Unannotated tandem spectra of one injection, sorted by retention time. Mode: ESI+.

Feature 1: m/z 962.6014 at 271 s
353.249/4.81
371.257/8.76
464.281/100.00
465.285/30.35
466.285/9.05
482.293/40.97
483.295/12.15
484.297/3.99
500.301/15.92
501.307/5.81

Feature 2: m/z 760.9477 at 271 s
462.268/18.47
464.282/100.00
465.288/34.64
466.281/9.56
482.294/13.44
486.264/19.75
487.267/6.76
504.275/21.74
522.285/45.75
523.291/13.07

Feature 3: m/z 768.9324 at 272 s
462.267/10.40
464.280/100.00
465.284/28.42
466.285/11.44
482.291/10.69
486.264/6.30
502.233/4.09
504.274/5.83
522.287/19.54
538.285/4.33

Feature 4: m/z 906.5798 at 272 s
161.136/4.69
201.169/5.02
208.071/5.32
339.271/5.33
353.245/15.76
354.247/4.71
464.281/100.00
465.285/39.11
466.288/11.38
482.291/13.60

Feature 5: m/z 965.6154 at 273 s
337.252/17.83
412.283/100.00
413.286/28.93
430.293/67.77
431.298/20.13
448.304/22.55
464.281/30.20
465.284/9.45
466.314/25.39
467.318/7.69

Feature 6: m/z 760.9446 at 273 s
462.265/16.56
464.282/100.00
465.286/33.30
466.283/11.25
480.277/6.90
482.290/11.08
486.266/17.47
504.274/17.46
522.284/41.97
523.288/13.61

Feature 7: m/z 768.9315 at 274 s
462.266/8.43
464.281/100.00
465.286/32.06
466.285/11.36
482.297/9.84
486.264/5.84
504.278/8.62
522.288/17.90
523.286/5.13
538.278/8.33

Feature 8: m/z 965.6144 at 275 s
337.250/22.60
412.283/88.13
413.287/30.40
430.296/55.91
431.299/16.98
448.301/18.91
464.281/100.00
465.283/27.69
466.310/21.14
522.287/11.79

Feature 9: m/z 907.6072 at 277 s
337.253/20.86
354.277/100.00
355.285/23.41
372.290/46.22
373.293/16.93
408.307/28.69
429.300/50.24
430.307/13.83
464.282/90.62
465.286/28.61

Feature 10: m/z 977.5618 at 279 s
353.248/13.67
460.249/7.04
464.282/100.00
465.285/28.66
466.283/7.74
478.259/96.73
479.266/32.52
480.267/8.76
482.286/9.98
494.348/7.95

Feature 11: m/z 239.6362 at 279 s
108.016/14.64
119.087/9.06
126.024/100.00
133.104/28.74
147.120/10.25
157.104/9.20
173.098/17.19
175.113/9.91
189.166/17.16
199.151/12.06

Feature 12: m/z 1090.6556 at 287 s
381.315/8.03
504.312/100.00
505.316/32.67
506.313/9.82
522.323/71.88
523.327/23.68
524.325/6.79
540.334/26.29
541.337/8.23
558.346/13.09

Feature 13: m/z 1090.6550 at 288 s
381.314/5.55
504.313/100.00
505.316/31.23
506.314/9.03
522.323/68.90
523.326/22.14
524.328/5.70
540.334/24.50
541.337/8.25
558.345/11.45

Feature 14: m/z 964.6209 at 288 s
379.299/7.77
502.298/5.18
504.312/100.00
505.316/34.06
506.315/10.33
522.324/46.17
523.326/15.09
524.330/5.34
540.329/8.68
541.341/3.81

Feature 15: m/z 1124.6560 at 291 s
504.313/100.00
505.316/33.91
506.314/10.14
522.323/77.98
523.327/25.68
534.323/8.48
540.334/22.31
541.339/8.31
558.344/10.25
580.328/14.99

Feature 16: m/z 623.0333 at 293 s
331.953/13.09
393.969/20.68
413.977/12.43
415.972/14.20
455.989/19.71
475.994/23.83
477.990/39.44
540.006/98.22
558.016/29.33
623.031/100.00

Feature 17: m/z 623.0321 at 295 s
331.954/12.21
393.970/22.06
413.977/15.21
415.971/12.79
455.988/19.40
475.992/20.36
477.990/38.71
540.006/100.00
558.017/31.43
623.033/96.88

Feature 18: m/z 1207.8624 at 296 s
337.252/6.22
355.262/53.17
356.265/13.40
373.273/100.00
374.276/26.20
391.284/8.18
799.572/8.51
800.570/3.80
817.584/19.13
818.587/11.56

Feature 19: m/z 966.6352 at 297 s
457.327/7.79
502.298/17.48
504.312/100.00
505.316/34.74
506.314/10.06
520.307/12.61
522.324/56.88
523.327/20.45
540.332/9.34
558.345/9.14

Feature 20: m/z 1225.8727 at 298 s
355.262/40.50
356.266/10.02
373.272/100.00
374.276/24.49
375.279/3.69
391.282/7.70
799.576/7.04
800.577/4.04
817.584/24.43
818.586/12.21

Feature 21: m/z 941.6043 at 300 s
363.302/18.51
381.310/100.00
382.315/31.20
399.325/82.47
400.327/28.39
417.335/21.70
479.280/38.11
497.291/19.36
498.284/14.86
530.342/15.65

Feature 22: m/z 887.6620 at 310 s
271.205/25.88
361.289/15.16
365.283/30.79
379.294/47.44
381.312/22.25
383.294/100.00
384.293/16.58
397.308/66.41
401.307/44.14
415.316/19.84

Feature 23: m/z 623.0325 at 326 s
393.971/21.28
413.973/16.92
415.971/15.28
455.988/20.64
475.995/18.33
477.990/42.69
540.006/100.00
541.009/14.49
558.013/30.25
623.031/95.07

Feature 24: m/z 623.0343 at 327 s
393.969/17.53
413.974/16.53
415.969/13.03
455.988/21.58
475.996/25.08
477.987/38.53
540.006/100.00
541.014/12.99
558.012/32.70
623.034/97.57

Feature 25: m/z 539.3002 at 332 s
104.110/18.66
125.002/5.68
148.007/5.15
184.074/100.00
395.253/2.16
441.252/2.49
441.332/30.05
442.334/8.59
459.343/9.84
460.349/2.83

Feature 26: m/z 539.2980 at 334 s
104.109/15.21
142.938/5.89
148.006/23.33
184.075/100.00
413.269/8.12
441.333/59.42
442.340/17.36
459.336/15.97
460.349/6.61
484.244/10.08

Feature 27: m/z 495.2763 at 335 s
104.110/12.27
173.096/11.48
184.075/100.00
197.134/7.53
211.148/6.52
321.256/6.84
379.298/12.22
397.308/13.45
419.226/10.66
477.256/7.03

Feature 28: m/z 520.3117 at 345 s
104.110/17.10
126.024/7.86
175.114/5.67
184.074/100.00
185.078/6.18
259.206/5.63
269.190/7.48
367.296/5.75
377.283/7.14
395.293/17.48

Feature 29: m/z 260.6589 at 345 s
108.014/18.74
126.024/100.00
131.087/20.24
133.104/80.52
134.106/20.04
147.121/22.41
161.097/18.43
161.134/20.24
173.095/34.86
227.143/16.25

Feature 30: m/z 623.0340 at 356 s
361.272/15.15
393.971/21.70
415.971/19.32
455.984/23.99
475.989/20.04
477.990/39.84
540.009/100.00
541.009/14.60
558.015/34.44
623.031/90.19

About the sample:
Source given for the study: animalia
Mass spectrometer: maXis
Preparation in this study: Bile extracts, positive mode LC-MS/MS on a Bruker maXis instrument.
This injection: material: bile; method: positive mode LC-MS/MS, maXis
Title: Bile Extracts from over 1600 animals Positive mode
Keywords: Bile Acids, Animals, Bile Salts
